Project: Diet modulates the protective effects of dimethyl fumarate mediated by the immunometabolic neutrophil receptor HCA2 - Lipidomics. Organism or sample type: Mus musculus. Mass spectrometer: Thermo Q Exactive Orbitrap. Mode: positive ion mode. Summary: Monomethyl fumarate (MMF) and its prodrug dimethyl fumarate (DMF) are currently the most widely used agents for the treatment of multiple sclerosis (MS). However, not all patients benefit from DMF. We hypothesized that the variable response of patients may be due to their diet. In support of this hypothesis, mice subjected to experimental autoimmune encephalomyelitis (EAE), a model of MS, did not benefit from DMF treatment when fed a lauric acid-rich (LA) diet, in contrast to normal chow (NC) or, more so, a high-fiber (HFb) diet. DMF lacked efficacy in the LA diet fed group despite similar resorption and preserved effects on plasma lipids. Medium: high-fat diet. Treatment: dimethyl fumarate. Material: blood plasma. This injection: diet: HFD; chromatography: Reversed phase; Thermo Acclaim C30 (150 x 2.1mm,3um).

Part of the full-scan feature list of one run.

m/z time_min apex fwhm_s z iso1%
913.336 4.15 1.3e6 27 - -
513.295 4.15 1.2e6 9 - -
1050.655 4.15 1.1e6 7 - -
504.304 4.15 1.0e6 9 - -
784.577 4.15 9.5e5 9 - -
576.402 4.19 2.4e6 11 1 31
696.459 4.19 1.8e6 9 1 51
518.322 4.19 1.7e6 8 - -
718.440 4.19 1.3e6 6 - -
598.384 4.19 1.1e6 8 - -
682.328 4.19 8.8e5 9 - -
542.321 4.19 6.2e5 8 - -
459.247 4.19 5.2e5 8 - -
561.410 4.19 4.3e5 6 - -
545.343 4.19 3.7e5 12 - -
566.322 4.19 3.4e5 8 - -
750.313 4.19 3.2e5 8 - -
631.331 4.19 3.1e5 8 - -
560.368 4.22 1.0e7 8 - -
338.342 4.22 5.6e5 44 1 27
629.439 4.22 3.5e5 5 - -
1041.204 4.22 2.4e5 7 - -
379.282 4.22 2.3e5 10 - -
614.448 4.22 2.0e5 10 - -
628.195 4.26 4.7e6 9 1 57
408.308 4.26 9.0e5 7 1 22
362.303 4.26 3.4e5 7 - -
355.070 4.26 3.1e5 7 - -
266.172 4.26 2.9e5 7 - -
406.330 4.26 2.8e5 43 - -
996.676 4.26 2.7e5 12 2 79
406.292 4.26 2.5e5 7 - -
1019.192 4.26 2.1e5 9 - -
652.498 4.26 1.9e5 9 - -
585.271 4.28 2.0e6 9 1 38
907.774 4.28 6.0e5 7 - -
607.253 4.28 5.4e5 7 1 31
299.139 4.28 4.5e5 8 - -
371.101 4.28 4.1e5 7 - -
530.358 4.28 3.3e5 11 - -
